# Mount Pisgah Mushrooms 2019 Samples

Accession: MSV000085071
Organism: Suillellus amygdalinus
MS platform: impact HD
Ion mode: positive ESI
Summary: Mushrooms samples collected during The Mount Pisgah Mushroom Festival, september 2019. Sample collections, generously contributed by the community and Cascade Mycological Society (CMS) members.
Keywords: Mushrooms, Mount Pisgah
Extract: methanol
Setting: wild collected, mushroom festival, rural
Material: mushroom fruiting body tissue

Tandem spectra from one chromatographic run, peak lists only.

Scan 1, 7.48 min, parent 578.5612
**VS, >70%** 406.3975	578.5608
**M, 10-30%** 407.4014
**W, <10%** 142.0994	156.1161	230.2059	408.4044	477.4748	561.5373	576.5068

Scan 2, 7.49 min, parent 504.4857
**VS, >70%** 504.4850
**M, 10-30%** 406.3988
**W, <10%** 85.0460	99.0638	135.0925	156.1298	380.3824	407.3990	420.4131	421.4158

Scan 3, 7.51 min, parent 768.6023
**VS, >70%** 766.5872	768.6009
**S, 30-70%** 474.3749	750.5906	765.6463
**M, 10-30%** 236.1340	475.3790	512.3560	656.4993	751.5955

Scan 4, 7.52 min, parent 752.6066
**VS, >70%** 734.5963
**S, 30-70%** 735.5992
**M, 10-30%** 474.3746	736.6010
**W, <10%** 236.1341	475.3781	496.3597	749.5815	750.5910	752.6017

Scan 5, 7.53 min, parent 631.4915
**VS, >70%** 631.4913
**M, 10-30%** 629.4756
**W, <10%** 301.2044	313.2622	314.2670	319.2143	320.2169	335.2469	375.2422	376.2454

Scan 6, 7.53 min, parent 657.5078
**VS, >70%** 657.5073
**M, 10-30%** 655.4933
**W, <10%** 261.2093	301.2039	303.2201	313.2614	319.2135	335.2487	339.2794	375.2424

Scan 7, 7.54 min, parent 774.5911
**VS, >70%** 774.5912
**M, 10-30%** 184.0543	498.3768	512.3562	760.6104
**W, <10%** 236.1348	499.3810	687.5198	758.5961	761.6149

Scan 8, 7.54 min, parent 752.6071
**VS, >70%** 734.5956
**S, 30-70%** 735.5983
**M, 10-30%** 474.3759	736.6027
**W, <10%** 236.1349	276.2530	475.3802	496.3611	749.5773	750.5892

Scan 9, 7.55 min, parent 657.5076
**VS, >70%** 657.5066
**S, 30-70%** 655.4918
**M, 10-30%** 319.2138
**W, <10%** 301.2031	303.2199	320.2186	339.2809	340.2829	375.2426	376.2483

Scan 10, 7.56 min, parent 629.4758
**VS, >70%** 629.4752
**W, <10%** 261.2069	313.2628	317.1985	319.2102	335.2467	373.2272	375.2414	406.3968	626.5235

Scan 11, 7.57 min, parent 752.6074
**VS, >70%** 734.5961
**S, 30-70%** 735.5991
**M, 10-30%** 474.3745	496.3588	736.6016
**W, <10%** 236.1336	276.2553	475.3786	750.5882	752.6049

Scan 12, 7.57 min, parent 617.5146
**VS, >70%** 617.5115
**S, 30-70%** 540.0049	615.4971
**M, 10-30%** 135.0922	149.1103	261.2103	335.2482	339.2802	477.9869	599.5037

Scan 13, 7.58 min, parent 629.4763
**VS, >70%** 629.4763
**M, 10-30%** 317.1990
**W, <10%** 277.2029	313.2638	318.2033	373.2276	374.2297	375.2411	406.3998	626.5306

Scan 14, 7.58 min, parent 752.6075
**VS, >70%** 734.5967
**S, 30-70%** 735.6005
**M, 10-30%** 474.3760	736.6026
**W, <10%** 236.1339	456.3634	475.3795	481.2892	496.3611	750.5873

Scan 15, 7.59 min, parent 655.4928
**VS, >70%** 655.4922
**W, <10%** 179.1232	277.2031	313.2629	317.1990	319.2137	351.2436	373.2272	375.2424	589.4813

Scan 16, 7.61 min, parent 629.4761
**VS, >70%** 629.4758
**M, 10-30%** 317.1985	373.2270
**W, <10%** 179.1233	277.2026	313.2628	318.2020	351.2428	374.2303	406.3969

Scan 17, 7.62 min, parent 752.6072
**VS, >70%** 734.5959
**S, 30-70%** 735.5996
**M, 10-30%** 474.3756	736.6017
**W, <10%** 236.1340	456.3639	475.3776	481.2886	496.3598	750.5890

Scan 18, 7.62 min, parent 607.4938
**VS, >70%** 179.1232	277.2028	313.2635
**S, 30-70%** 151.0890	589.4808
**M, 10-30%** 135.0931	278.2072	314.2654	351.2444	590.4852

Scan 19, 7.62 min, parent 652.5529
**VS, >70%** 317.1980
**S, 30-70%** 179.1236	277.2033	339.2805	373.2278	589.4824
**M, 10-30%** 313.2619	319.2143	351.2435	615.5000

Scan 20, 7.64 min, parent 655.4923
**VS, >70%** 655.4919
**M, 10-30%** 317.1977
**W, <10%** 277.2030	313.2643	318.2017	339.2796	351.2443	373.2269	374.2310	589.4814

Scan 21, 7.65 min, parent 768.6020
**VS, >70%** 750.5899	768.6009
**S, 30-70%** 474.3750	751.5952	766.5864
**M, 10-30%** 236.1345	475.3776	512.3559	765.5173	765.6459

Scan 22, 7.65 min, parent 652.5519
**VS, >70%** 277.2033	317.1972
**S, 30-70%** 339.2798	373.2271
**M, 10-30%** 151.0893	278.2073	313.2633	351.2443	589.4797	615.4968

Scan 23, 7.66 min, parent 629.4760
**VS, >70%** 629.4755
**M, 10-30%** 317.1976	373.2271
**W, <10%** 277.2033	313.2622	318.2019	374.2316	406.3965	626.5255	627.5297

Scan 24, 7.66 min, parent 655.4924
**VS, >70%** 655.4919
**M, 10-30%** 277.2032	317.1984
**W, <10%** 151.0887	278.2091	313.2632	318.2022	351.2440	373.2283	589.4816

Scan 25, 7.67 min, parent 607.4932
**VS, >70%** 277.2036
**S, 30-70%** 151.0896	313.2628
**M, 10-30%** 278.2082	351.2442	406.3983	475.4582	589.4792
**W, <10%** 314.2668	590.4862

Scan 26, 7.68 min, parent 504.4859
**VS, >70%** 504.4848
**M, 10-30%** 406.3979
**W, <10%** 85.0462	99.0638	156.1269	407.4000	420.4128	421.4189

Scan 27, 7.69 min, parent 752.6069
**VS, >70%** 734.5959
**S, 30-70%** 735.5994
**M, 10-30%** 474.3750	496.3598	736.6025
**W, <10%** 236.1341	456.3640	475.3788

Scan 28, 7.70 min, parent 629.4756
**VS, >70%** 629.4757
**S, 30-70%** 317.1982
**M, 10-30%** 373.2276	406.3970
**W, <10%** 277.2021	313.2632	318.2022	407.4028	626.5265	627.5247

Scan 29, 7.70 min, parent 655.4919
**VS, >70%** 655.4915
**M, 10-30%** 317.1988	373.2280
**W, <10%** 277.2028	278.2057	303.2206	313.2621	318.2020	337.2638	339.2803

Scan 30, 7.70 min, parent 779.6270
**VS, >70%** 760.6115
**S, 30-70%** 761.6152
**M, 10-30%** 498.3756	500.3912	762.6185	776.6027
**W, <10%** 236.1339	496.3601	499.3799	777.6058

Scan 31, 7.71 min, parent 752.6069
**VS, >70%** 734.5959
**S, 30-70%** 735.5992
**M, 10-30%** 474.3752	496.3600	736.6025
**W, <10%** 236.1337	456.3640	475.3787	478.3494	497.3640

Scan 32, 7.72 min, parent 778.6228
**VS, >70%** 760.6119
**S, 30-70%** 761.6153	775.5951
**M, 10-30%** 236.1336	498.3757	500.3908	762.6182	776.6034
**W, <10%** 496.3603	499.3793

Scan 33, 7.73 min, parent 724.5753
**VS, >70%** 706.5634	708.5789
**S, 30-70%** 446.3416	707.5672	709.5823	724.5734
**M, 10-30%** 208.1002	447.3455	468.3278	474.3741

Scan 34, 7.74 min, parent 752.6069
**VS, >70%** 734.5955
**S, 30-70%** 735.5987
**M, 10-30%** 474.3750	496.3603	736.6019
**W, <10%** 236.1335	456.3641	475.3781	478.3484	497.3635

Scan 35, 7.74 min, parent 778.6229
**VS, >70%** 760.6116
**S, 30-70%** 761.6147	775.5941
**M, 10-30%** 236.1337	496.3603	498.3756	500.3910	762.6176	776.6019
**W, <10%** 774.5925

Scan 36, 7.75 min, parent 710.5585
**VS, >70%** 194.0836	340.2747	362.2595	432.3250	692.5491
**S, 30-70%** 158.0599	454.3118	611.4647	693.5515	710.5616

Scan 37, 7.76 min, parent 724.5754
**VS, >70%** 706.5629	708.5783
**S, 30-70%** 446.3417	468.3265	707.5688	709.5811	724.5749
**M, 10-30%** 208.0999	474.3768	722.5616

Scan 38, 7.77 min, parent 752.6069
**VS, >70%** 734.5957
**S, 30-70%** 735.5998
**M, 10-30%** 474.3755	496.3600	736.6025
**W, <10%** 236.1341	456.3629	475.3785	478.3489	497.3641

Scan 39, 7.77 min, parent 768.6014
**VS, >70%** 768.6009
**S, 30-70%** 474.3751	750.5913	751.5955	766.5858
**M, 10-30%** 236.1338	512.3558	687.5173	765.6451	766.6500

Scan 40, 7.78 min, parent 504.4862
**VS, >70%** 504.4856
**M, 10-30%** 406.3981
**W, <10%** 85.0474	99.0636	156.1275	407.4007	408.4064	420.4144	421.4243

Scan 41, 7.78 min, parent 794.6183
**VS, >70%** 791.5309	794.6183
**S, 30-70%** 500.3923	709.5035	776.6073	777.6097	792.5354	792.6009
**M, 10-30%** 236.1337	710.5065

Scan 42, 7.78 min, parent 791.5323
**VS, >70%** 776.6071	791.5325
**S, 30-70%** 500.3917	709.5069
**M, 10-30%** 236.1331	512.3535	701.4976	703.5114	777.6125	789.6022

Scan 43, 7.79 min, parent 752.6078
**VS, >70%** 734.5966
**S, 30-70%** 735.5997
**M, 10-30%** 474.3757	496.3610	736.6030
**W, <10%** 236.1344	456.3651	475.3784	497.3641	750.5905

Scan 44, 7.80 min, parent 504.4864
**VS, >70%** 504.4863
**M, 10-30%** 406.3982
**W, <10%** 85.0467	99.0643	156.1250	407.4022	420.4127	421.4221

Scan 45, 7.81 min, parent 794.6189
**VS, >70%** 794.6176
**S, 30-70%** 500.3925	709.5043	776.6075	777.6113	791.5318	792.6021
**M, 10-30%** 710.5050	778.6147	792.5386

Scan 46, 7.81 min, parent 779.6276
**VS, >70%** 760.6129
**S, 30-70%** 761.6160
**M, 10-30%** 498.3757	500.3905	762.6186	776.6022
**W, <10%** 236.1346	496.3607	689.5238	777.6073

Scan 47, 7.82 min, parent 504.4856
**VS, >70%** 504.4860
**M, 10-30%** 406.3978
**W, <10%** 85.0462	99.0642	100.0678	156.1279	380.3925	407.3995	420.4144	421.4129

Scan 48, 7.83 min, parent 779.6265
**VS, >70%** 760.6130
**S, 30-70%** 761.6154
**M, 10-30%** 496.3610	500.3922	762.6178	776.6005
**W, <10%** 236.1332	498.3759	689.5209	777.6080

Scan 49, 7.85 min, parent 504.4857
**VS, >70%** 504.4855
**M, 10-30%** 99.0640	406.3979
**W, <10%** 85.0468	156.1276	407.4027	420.4131

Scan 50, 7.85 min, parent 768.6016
**VS, >70%** 768.6016
**S, 30-70%** 474.3754	750.5909	751.5949
**M, 10-30%** 236.1341	687.5169	752.5974	765.6477	766.5875	766.6534

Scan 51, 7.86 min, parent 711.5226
**VS, >70%** 711.5190
**S, 30-70%** 194.0839	362.2607	432.3265	692.5459
**M, 10-30%** 158.0587	340.2754	343.2166	454.3129	679.4927

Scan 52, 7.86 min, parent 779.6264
**VS, >70%** 760.6122
**S, 30-70%** 761.6158
**M, 10-30%** 496.3606	500.3908	762.6172	776.6025
**W, <10%** 236.1331	498.3760	689.5219	777.6063

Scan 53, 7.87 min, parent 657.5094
**VS, >70%** 657.5072
**S, 30-70%** 303.2204
**M, 10-30%** 304.2232
**W, <10%** 179.1222	209.1725	305.2356	319.2144	337.2627	377.2623	655.4965

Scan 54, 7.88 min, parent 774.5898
**VS, >70%** 687.5200	774.5892
**S, 30-70%** 688.5226	760.6128
**M, 10-30%** 500.3917	671.5244	689.5234	761.6173
**W, <10%** 685.5031	715.5135

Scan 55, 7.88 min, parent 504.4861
**VS, >70%** 504.4852
**M, 10-30%** 406.3979
**W, <10%** 85.0464	99.0635	109.0747	156.1290	407.4000	408.4053	420.4124	421.4218

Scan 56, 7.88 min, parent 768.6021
**VS, >70%** 768.6021
**S, 30-70%** 474.3754	750.5914
**M, 10-30%** 236.1336	475.3772	687.5188	751.5953	765.6469	766.5894	766.6453

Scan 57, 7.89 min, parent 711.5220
**VS, >70%** 711.5206
**M, 10-30%** 158.0604	194.0838	340.2757	343.2153	362.2604	432.3257	454.3126	679.4926	692.5471

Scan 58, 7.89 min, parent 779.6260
**VS, >70%** 760.6132
**S, 30-70%** 761.6165
**M, 10-30%** 500.3923	689.5253	762.6208	776.6031
**W, <10%** 236.1340	496.3609	688.5225	777.6069

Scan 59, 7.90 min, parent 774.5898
**VS, >70%** 687.5193
**S, 30-70%** 688.5226	760.6113	774.5899
**M, 10-30%** 500.3907	671.5235	685.5027	761.6172
**W, <10%** 689.5256	715.5146

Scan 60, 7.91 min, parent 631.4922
**VS, >70%** 631.4916
**M, 10-30%** 319.2145	375.2419
**W, <10%** 313.2614	320.2173	376.2427	407.4043	628.5262	629.4749	629.5545

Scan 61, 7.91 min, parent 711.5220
**VS, >70%** 158.0595	194.0830	362.2605	432.3261	692.5481	711.5211
**S, 30-70%** 340.2744	454.3109	693.5527	708.5446

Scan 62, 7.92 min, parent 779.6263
**VS, >70%** 760.6111
**S, 30-70%** 761.6161
**M, 10-30%** 496.3594	500.3926	689.5242	762.6185	776.6010
**W, <10%** 236.1333	688.5226	777.6048

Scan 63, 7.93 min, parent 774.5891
**VS, >70%** 687.5184
**S, 30-70%** 688.5222	760.6110	774.5883
**M, 10-30%** 671.5240	685.5040	689.5249	715.5155	761.6147
**W, <10%** 500.3917

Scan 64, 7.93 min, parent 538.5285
**VS, >70%** 408.4138	538.5284
**S, 30-70%** 409.4163
**M, 10-30%** 406.3989	536.5136
**W, <10%** 114.0666	171.1293	407.4001	410.4196	521.5038

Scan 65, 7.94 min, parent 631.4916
**VS, >70%** 631.4901
**M, 10-30%** 319.2145	375.2433
**W, <10%** 313.2625	320.2185	407.4008	474.3054	530.3686	628.4732	629.4847

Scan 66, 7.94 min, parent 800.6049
**VS, >70%** 713.5347	800.6044
**S, 30-70%** 711.5192	714.5370
**M, 10-30%** 184.0534	697.5421	712.5232	715.5445	741.5300	798.5924

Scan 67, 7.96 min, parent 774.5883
**VS, >70%** 687.5175
**S, 30-70%** 688.5213	760.6116	774.5877
**M, 10-30%** 671.5225	685.5010	689.5246	761.6143
**W, <10%** 500.3913	715.5113

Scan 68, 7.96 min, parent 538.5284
**VS, >70%** 408.4127	538.5269
**S, 30-70%** 409.4167
**M, 10-30%** 406.3973
**W, <10%** 114.0650	188.1584	282.2674	410.4195	521.5009	536.5093

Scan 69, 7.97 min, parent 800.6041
**VS, >70%** 713.5334	800.6048
**S, 30-70%** 714.5370
**M, 10-30%** 184.0541	697.5384	711.5171	712.5212	715.5398	797.5891	798.5886

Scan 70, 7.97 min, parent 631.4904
**VS, >70%** 631.4901
**M, 10-30%** 319.2126	629.4733
**W, <10%** 313.2599	375.2417	474.3070	530.3727	616.5728	628.4789	629.5455

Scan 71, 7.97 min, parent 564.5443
**VS, >70%** 564.5435
**S, 30-70%** 434.4301
**M, 10-30%** 435.4344
**W, <10%** 114.0657	188.1561	282.2666	310.2984	326.2580	436.4324	547.5242

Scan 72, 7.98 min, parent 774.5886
**VS, >70%** 687.5186
**S, 30-70%** 688.5222	760.6115	774.5878
**M, 10-30%** 500.3929	671.5228	685.5050	689.5248	715.5148	761.6148

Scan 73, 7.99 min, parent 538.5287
**VS, >70%** 408.4133	538.5273
**S, 30-70%** 409.4163
**M, 10-30%** 406.3979	536.5115
**W, <10%** 114.0660	171.1265	188.1572	410.4205	521.5021

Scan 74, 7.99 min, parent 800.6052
**VS, >70%** 713.5343	800.6062
**S, 30-70%** 714.5374
**M, 10-30%** 184.0536	697.5382	711.5173	712.5228	715.5417	797.5946	798.5886

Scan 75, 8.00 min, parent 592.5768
**VS, >70%** 592.5774
**S, 30-70%** 406.3973
**M, 10-30%** 407.4010	590.4727
**W, <10%** 156.1158	170.1334	244.2230	408.4071	477.4725	575.5525

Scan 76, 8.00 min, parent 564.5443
**VS, >70%** 434.4299	564.5447
**M, 10-30%** 435.4343
**W, <10%** 171.1285	188.1568	282.2657	310.3001	436.4365	547.5187	561.3973

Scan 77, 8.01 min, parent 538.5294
**VS, >70%** 408.4144	538.5288
**S, 30-70%** 409.4177
**W, <10%** 114.0651	171.1286	188.1574	406.3989	410.4207	521.5037	536.5144

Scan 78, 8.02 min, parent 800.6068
**VS, >70%** 713.5355	800.6031
**S, 30-70%** 714.5405
**M, 10-30%** 184.0536	697.5438	711.5217	712.5223	715.5398	797.5930	798.5934

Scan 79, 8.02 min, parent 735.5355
**VS, >70%** 463.2772
**S, 30-70%** 299.2234	464.2839
**M, 10-30%** 187.0177	300.2262	465.2878	720.5781	735.5354
**W, <10%** 460.3588	721.5849

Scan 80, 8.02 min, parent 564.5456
**VS, >70%** 434.4312	564.5446
**S, 30-70%** 435.4337
**W, <10%** 114.0657	171.1297	188.1568	282.2654	310.3026	436.4348	547.5240

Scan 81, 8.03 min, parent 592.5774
**VS, >70%** 592.5776
**S, 30-70%** 406.3993
**M, 10-30%** 170.1336	407.4018
**W, <10%** 156.1164	408.4076	477.4781	574.5645	575.5512	589.4267

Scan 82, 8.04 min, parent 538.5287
**VS, >70%** 408.4140	538.5284
**S, 30-70%** 409.4175
**W, <10%** 114.0655	171.1289	282.2669	406.3973	410.4218	521.5042	536.5125

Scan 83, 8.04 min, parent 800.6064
**VS, >70%** 713.5351	800.6069
**S, 30-70%** 714.5368
**M, 10-30%** 184.0537	697.5393	711.5182	712.5242	715.5444	741.5305	798.5919

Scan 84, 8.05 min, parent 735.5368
**VS, >70%** 463.2782	720.5801
**S, 30-70%** 299.2227	460.3599	464.2827
**M, 10-30%** 187.0175	465.2887	721.5815	732.5508	735.5403

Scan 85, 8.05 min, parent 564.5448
**VS, >70%** 434.4302	564.5448
**M, 10-30%** 435.4339
**W, <10%** 282.2691	436.4407	547.5212

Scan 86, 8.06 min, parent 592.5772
**VS, >70%** 592.5773
**S, 30-70%** 406.3973
**M, 10-30%** 407.4039
**W, <10%** 156.1168	170.1343	244.2249	408.4042	477.4735	574.5591	575.5535

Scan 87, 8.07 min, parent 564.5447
**VS, >70%** 434.4312	564.5450
**S, 30-70%** 435.4346
**W, <10%** 114.0654	171.1283	188.1563	282.2668	436.4355	547.5255

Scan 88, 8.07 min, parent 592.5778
**VS, >70%** 592.5760
**S, 30-70%** 406.3988
**M, 10-30%** 407.4013
**W, <10%** 156.1161	170.1333	244.2240	408.4033	477.4735	575.5533	576.5514

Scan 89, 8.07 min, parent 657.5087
**VS, >70%** 657.5079
**M, 10-30%** 317.1992	655.4928
**W, <10%** 95.0572	303.2170	318.2029	319.2090	321.2266	373.2275	654.4742

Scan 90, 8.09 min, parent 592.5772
**VS, >70%** 592.5768
**S, 30-70%** 406.3978
**M, 10-30%** 407.4011
**W, <10%** 156.1159	170.1342	244.2232	408.4058	477.4717	574.5634	575.5540

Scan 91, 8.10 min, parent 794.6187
**VS, >70%** 794.6162
**S, 30-70%** 713.5327	776.6083
**M, 10-30%** 184.0533	236.1347	500.3898	711.5191	777.6134	778.6120	792.5975

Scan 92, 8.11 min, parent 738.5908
**VS, >70%** 720.5811
**S, 30-70%** 460.3583	721.5802
**M, 10-30%** 130.0618	463.2804	482.3477	722.5834	735.6038	736.5906
**W, <10%** 461.3607

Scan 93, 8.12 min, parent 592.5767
**VS, >70%** 592.5764
**S, 30-70%** 406.3979
**M, 10-30%** 407.4024
**W, <10%** 156.1159	170.1331	227.1951	408.4052	477.4737	574.5724	575.5601

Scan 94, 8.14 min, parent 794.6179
**VS, >70%** 794.6169
**S, 30-70%** 711.5209	713.5331	776.6052
**M, 10-30%** 184.0550	500.3918	777.6129	778.6203	791.6255	792.6066

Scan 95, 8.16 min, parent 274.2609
**VS, >70%** 274.2606
**M, 10-30%** 106.0588	256.2494
**W, <10%** 88.0462	91.0237	100.0493	105.0436	148.0612	155.0648	257.2533

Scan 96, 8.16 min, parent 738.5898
**VS, >70%** 720.5786
**S, 30-70%** 460.3573	637.4805	721.5829	736.6000
**M, 10-30%** 130.0604	463.2765	464.2832	722.5831	735.5947

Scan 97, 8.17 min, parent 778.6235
**VS, >70%** 760.6129
**S, 30-70%** 761.6160
**M, 10-30%** 496.3596	500.3918	688.5227	762.6185	775.5930	776.6046
**W, <10%** 501.3955	687.5189

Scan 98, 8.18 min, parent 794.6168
**VS, >70%** 794.6182
**S, 30-70%** 711.5190	713.5340	776.6067
**M, 10-30%** 184.0535	500.3917	777.6125	778.6229	791.6284	792.6102

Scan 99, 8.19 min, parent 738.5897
**VS, >70%** 720.5790
**S, 30-70%** 460.3575	463.2780	637.4820	721.5860	736.6046
**M, 10-30%** 130.0618	464.2828	638.4882	722.5854

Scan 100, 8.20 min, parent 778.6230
**VS, >70%** 760.6118
**S, 30-70%** 761.6157
**M, 10-30%** 496.3601	500.3919	688.5219	762.6180	775.5949	776.6049
**W, <10%** 236.1336	687.5181
